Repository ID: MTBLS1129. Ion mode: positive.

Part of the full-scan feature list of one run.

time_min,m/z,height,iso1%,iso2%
11.16,236.073,2.3e4,-,-
11.16,142.972,1.1e4,-,-
11.16,218.974,5.6e3,-,-
11.22,279.096,5.0e3,-,-
11.28,236.070,2.8e4,-,-
11.32,273.951,1.1e4,-,-
11.41,273.951,1.1e4,-,-
11.42,236.070,3.2e4,-,-
11.45,273.955,1.1e4,-,-
11.47,273.951,1.1e4,-,-
11.47,236.939,6.8e3,-,-
11.48,156.040,5.4e3,-,-
11.50,241.981,3.2e4,-,-
11.50,316.054,3.1e4,-,-
11.50,88.952,2.2e4,-,-
11.50,77.039,1.9e4,-,-
11.50,198.940,1.2e4,-,-
11.50,188.920,1.2e4,-,-
11.50,88.022,1.1e4,-,-
11.50,100.111,1.0e4,-,-
11.50,220.874,9.6e3,-,-
11.50,231.908,8.6e3,-,-
11.50,350.832,7.0e3,-,-
11.50,280.096,4.8e3,-,-
11.52,185.115,5.9e3,-,-
11.52,279.092,5.0e3,-,-
11.57,185.118,5.8e3,-,-
11.67,236.942,5.3e3,-,-
11.71,160.986,1.0e4,-,-
11.71,236.939,5.6e3,-,-
11.74,273.951,1.1e4,-,-
11.77,257.975,5.0e3,-,-
11.85,255.945,7.0e3,-,-
11.88,273.955,1.2e4,-,-
11.88,232.930,4.8e3,-,-
11.93,257.975,5.3e3,-,-
11.96,273.951,1.2e4,-,-
